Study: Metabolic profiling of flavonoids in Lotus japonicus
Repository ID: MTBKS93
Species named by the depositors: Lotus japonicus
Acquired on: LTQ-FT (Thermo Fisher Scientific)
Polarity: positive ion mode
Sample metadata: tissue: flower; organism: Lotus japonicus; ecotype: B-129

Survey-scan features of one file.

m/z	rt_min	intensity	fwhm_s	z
380.032	24.17	3.5e4	7	-
266.232	24.19	2.8e4	4	-
279.155	24.21	3.7e4	6	-
816.967	24.21	2.2e4	3	-
260.113	24.24	4.8e4	29	1
378.035	24.25	5.2e4	8	-
1120.728	24.25	3.1e4	101	-
377.040	24.26	2.6e4	3	-
249.206	24.27	3.4e4	9	-
277.139	24.28	3.0e4	10	-
207.161	24.29	1.1e5	3	-
266.232	24.31	2.7e4	9	-
279.152	24.32	1.0e5	2	-
277.139	24.33	3.1e4	3	-
796.198	24.33	2.5e4	8	-
378.035	24.35	5.8e4	22	-
279.155	24.35	3.2e4	6	-
814.987	24.35	3.1e4	84	-
795.195	24.36	6.8e4	8	-
386.607	24.36	2.1e4	8	2
249.206	24.39	2.3e4	3	1
277.139	24.41	2.9e4	5	-
271.188	24.42	2.0e4	9	-
380.033	24.45	4.5e4	3	-
1101.655	24.45	1.8e4	5	-
810.391	24.48	9.1e4	3	-
540.946	24.48	4.4e4	3	-
266.232	24.49	2.7e4	14	-
820.981	24.50	1.7e4	6	-
376.038	24.50	5.3e4	4	-
818.981	24.50	2.0e4	68	-
271.188	24.52	1.8e4	8	-
379.036	24.53	2.4e4	3	-
1140.610	24.54	4.3e4	5	-
643.150	24.55	6.2e4	7	1
249.206	24.57	3.6e4	6	1
277.139	24.57	2.6e4	5	-
1126.637	24.61	2.5e4	4	-
847.239	24.63	1.9e4	5	-
304.640	24.63	1.6e4	6	2
799.234	24.64	1.8e4	7	-
813.291	24.66	3.1e4	5	-
611.288	24.67	2.8e4	3	-
1140.654	24.67	1.0e5	44	1
453.296	24.67	8.3e4	14	-
466.218	24.67	7.9e4	19	1
246.123	24.67	2.4e4	6	-
277.139	24.67	1.7e4	7	-
465.206	24.69	2.4e4	18	-
550.848	24.69	2.3e4	27	-
706.212	24.69	1.8e4	6	-
279.155	24.69	1.8e4	9	-
204.593	24.70	2.0e4	10	-
667.196	24.72	2.8e4	11	-
454.299	24.72	2.3e4	13	-
1102.650	24.73	5.8e4	3	-
464.203	24.73	9.8e4	19	-
547.213	24.73	3.9e4	19	-
411.249	24.73	2.3e4	15	-
204.594	24.73	1.9e4	12	-
410.190	24.75	5.9e4	12	-
260.113	24.75	3.7e4	6	-
652.893	24.75	1.6e4	10	2
378.035	24.76	4.7e4	4	-
657.229	24.78	1.8e4	7	-
993.297	24.80	4.5e4	7	1
584.158	24.80	2.9e4	8	-
266.232	24.81	2.2e4	5	-
448.194	24.83	1.9e4	8	-
550.848	24.83	1.8e4	12	-
260.113	24.84	3.5e4	7	-
789.208	24.84	2.1e4	7	-
609.268	24.84	2.1e4	5	-
271.187	24.86	1.7e4	6	-
277.137	24.88	1.0e5	3	-
810.393	24.88	6.5e4	4	-
249.206	24.89	2.7e4	12	-
376.038	24.90	5.2e4	15	-
380.032	24.92	1.8e4	16	-
266.232	24.98	2.8e4	11	-
260.113	25.00	3.9e4	8	-
277.140	25.01	1.1e5	3	-
379.037	25.02	4.2e4	3	-
266.232	25.03	2.4e4	3	-
284.109	25.04	4.4e4	3	-
279.155	25.04	1.9e4	6	-
643.150	25.08	1.8e4	9	-
271.188	25.08	1.7e4	13	-
249.206	25.09	3.1e4	9	-
250.207	25.13	5.2e4	3	-
803.223	25.14	3.4e4	8	-
279.155	25.14	2.4e4	6	-
271.188	25.14	2.1e4	4	-
550.848	25.16	1.8e4	18	-
260.113	25.17	3.6e4	6	-
266.232	25.17	2.7e4	14	-
277.139	25.17	2.5e4	9	-
365.104	25.21	2.4e4	4	-
277.139	25.22	2.4e4	5	-
279.156	25.23	6.5e4	2	-
